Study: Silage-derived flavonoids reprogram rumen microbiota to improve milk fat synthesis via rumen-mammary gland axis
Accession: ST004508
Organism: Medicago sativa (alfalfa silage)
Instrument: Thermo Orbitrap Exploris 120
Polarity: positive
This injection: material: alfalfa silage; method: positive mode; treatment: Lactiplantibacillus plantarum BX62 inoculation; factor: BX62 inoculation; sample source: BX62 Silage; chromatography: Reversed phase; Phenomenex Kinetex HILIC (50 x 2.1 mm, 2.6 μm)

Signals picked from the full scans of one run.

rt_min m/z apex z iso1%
0.43 136.076 4.4e6 - -
0.43 391.174 4.3e6 - -
0.43 115.086 3.8e6 - -
0.43 306.059 3.7e6 - -
0.43 233.050 3.6e6 - -
0.43 249.028 3.4e6 - -
0.43 495.222 3.4e6 - -
0.43 451.196 3.2e6 - -
0.43 361.164 3.2e6 - -
0.43 400.229 2.5e6 - -
0.43 315.228 2.4e6 - -
0.43 364.128 2.2e6 - -
0.43 319.154 2.1e6 - -
0.43 479.245 2.0e6 - -
0.43 375.198 2.0e6 - -
0.43 420.201 1.9e6 - -
0.43 230.186 1.7e6 - -
0.43 285.084 1.3e6 - -
0.43 233.033 8.8e6 - -
0.43 165.054 7.4e6 - -
0.43 137.045 5.6e6 - -
0.43 405.154 4.2e6 - -
0.43 255.145 3.6e6 - -
0.43 274.060 3.5e6 - -
0.43 389.177 3.0e6 - -
0.43 227.079 2.8e6 - -
0.43 268.140 2.5e6 - -
0.43 258.082 2.4e6 - -
0.43 482.217 2.4e6 - -
0.43 217.002 2.2e6 - -
0.43 121.070 2.2e6 - -
0.43 466.240 2.0e6 - -
0.43 303.086 1.9e6 - -
0.43 326.031 1.5e6 - -
0.43 93.070 1.5e6 - -
0.43 256.066 1.5e6 - -
0.43 176.091 1.5e6 - -
0.43 289.034 1.5e6 - -
0.43 283.151 1.4e6 - -
0.43 434.181 1.3e6 - -
0.44 217.154 6.8e6 - -
0.44 308.134 6.3e6 - -
0.44 135.121 5.8e6 - -
0.44 252.109 5.8e6 - -
0.44 247.012 4.9e6 - -
0.44 482.154 4.3e6 - -
0.44 308.100 4.0e6 - -
0.44 247.058 3.8e6 - -
0.44 338.054 3.4e6 - -
0.44 403.138 3.3e6 - -
0.44 166.053 3.2e6 - -
0.44 348.150 2.8e6 - -
0.44 469.149 2.2e6 - -
0.44 306.032 1.6e6 - -
0.44 411.135 1.6e6 - -
0.44 274.130 1.6e6 - -
0.44 260.197 1.4e6 - -
0.44 391.139 1.3e6 - -
0.44 418.203 1.3e6 - -
0.44 264.144 7.8e6 - -
0.44 406.102 6.8e6 - -
0.44 351.059 5.3e6 - -
0.44 327.210 3.5e6 - -
0.44 469.086 3.3e6 - -
0.44 300.155 3.2e6 - -
0.44 302.100 3.2e6 - -
0.44 272.044 2.9e6 - -
0.44 390.124 2.9e6 - -
0.44 203.139 2.8e6 - -
0.44 282.191 2.6e6 - -
0.44 312.963 2.5e6 - -
0.44 323.127 2.4e6 - -
0.44 364.163 2.3e6 - -
0.44 346.089 2.2e6 - -
0.44 453.173 2.2e6 - -
0.44 344.181 2.1e6 - -
0.44 380.096 2.0e6 - -
0.44 435.218 2.0e6 - -
0.44 87.093 1.8e6 - -
0.44 444.059 1.7e6 - -
0.44 314.123 1.6e6 - -
0.44 291.056 1.6e6 - -
0.44 124.039 1.4e6 - -
0.44 248.149 1.4e6 - -
0.44 337.079 1.4e6 - -
0.45 335.082 8.2e6 - -
0.45 133.061 8.1e6 - -
0.45 267.110 7.9e6 - -
0.45 231.035 7.4e6 - -
0.45 281.149 5.6e6 - -
0.45 201.024 4.6e6 - -
0.45 289.140 4.0e6 - -
0.45 466.176 3.4e6 1 33
0.45 113.034 2.5e6 - -
0.45 361.053 2.5e6 - -
0.45 189.052 2.4e6 - -
0.45 284.160 2.4e6 - -
0.45 272.160 2.3e6 - -
0.45 170.081 2.3e6 - -
0.45 387.161 2.3e6 - -
0.45 322.150 2.2e6 - -
0.45 441.149 2.1e6 - -
0.45 364.186 2.0e6 - -
0.45 330.202 1.9e6 - -
0.45 380.122 1.8e6 - -
0.45 74.060 1.8e6 - -
0.45 393.034 1.7e6 - -
0.45 277.040 1.6e6 - -
0.45 289.176 1.6e6 - -
0.45 254.042 1.6e6 - -
0.45 286.125 1.6e6 - -
0.45 89.115 1.4e6 - -
0.45 529.162 1.4e6 - -
0.45 362.129 1.4e6 - -
0.45 201.016 1.3e6 - -
0.45 453.108 1.3e6 - -
0.45 342.140 1.3e6 - -
0.45 276.108 1.3e6 - -
0.46 194.945 8.2e6 - -
0.46 227.102 7.3e6 - -
0.46 231.071 7.3e6 1 14
0.46 314.171 5.6e6 - -
0.46 102.055 4.9e6 - -
0.46 342.166 4.9e6 1 18
0.46 233.149 3.7e6 - -
0.46 325.079 3.2e6 - -
0.46 201.060 2.3e6 - -
0.46 157.080 2.2e6 - -
0.46 367.197 2.1e6 - -
0.46 428.080 1.8e6 - -
0.46 300.075 1.6e6 - -
0.46 287.123 1.6e6 - -
0.46 349.098 1.5e6 - -
0.46 208.096 1.5e6 - -
0.46 196.944 1.3e6 - -
0.46 218.057 1.2e6 - -
0.46 231.170 9.1e6 1 13
0.46 314.063 3.7e6 - -
0.46 362.166 1.8e6 - -
0.46 380.157 1.8e6 - -
0.47 291.049 2.4e6 - -
0.47 362.111 1.9e6 - -
0.47 459.090 4.3e6 1 23
0.47 237.121 3.1e6 - -
0.47 189.135 1.5e6 - -
0.47 226.155 1.3e6 - -
0.48 82.014 4.3e6 - -
0.48 119.039 1.9e6 - -
0.48 154.035 1.4e6 - -
0.49 132.109 7.2e6 - -
0.49 98.025 1.4e6 - -
0.49 244.040 1.3e6 - -
0.49 164.074 9.2e6 - -
0.49 74.530 5.6e6 - -
0.49 83.037 2.9e6 - -
0.49 123.040 2.8e6 - -
0.49 83.536 2.6e6 - -
0.49 350.148 1.9e6 - -
0.49 206.084 1.8e6 - -
0.49 307.168 1.6e6 - -
0.49 151.075 1.3e6 - -
0.50 115.046 6.4e6 - -
0.50 196.037 5.1e6 - -
0.50 94.045 4.8e6 - -
0.50 173.066 3.6e6 - -
0.50 98.052 3.1e6 - -
0.50 137.059 3.0e6 - -
0.50 118.566 2.9e6 - -
0.50 74.033 2.7e6 - -
0.50 127.028 2.4e6 - -
0.50 233.078 2.4e6 - -
0.50 86.100 2.0e6 - -
0.50 110.071 1.6e6 - -
0.50 450.245 3.8e6 1 40
0.50 126.554 3.6e6 - -
0.50 98.034 2.5e6 - -
0.50 116.075 1.7e6 - -
0.50 107.031 1.5e6 - -
0.50 350.183 1.4e6 - -
0.50 240.109 1.3e6 - -
0.50 200.092 1.3e6 - -
0.50 450.192 1.3e6 - -
0.51 106.041 6.3e6 - -
0.51 466.222 6.1e6 1 31
0.51 484.230 5.1e6 1 43
0.51 74.032 4.8e6 - -
0.51 158.081 4.2e6 - -
0.51 175.027 3.4e6 - -
0.51 241.998 3.1e6 - -
0.51 437.177 2.9e6 1 42
0.51 295.165 2.6e6 - -
0.51 195.061 2.0e6 - -
0.51 168.067 2.0e6 - -
0.51 175.144 1.7e6 - -
0.51 91.027 1.6e6 - -
0.51 85.510 1.6e6 - -
0.51 336.075 1.6e6 - -
0.51 77.020 1.3e6 - -
0.52 158.047 7.7e6 2 12
0.52 123.033 6.0e6 - -
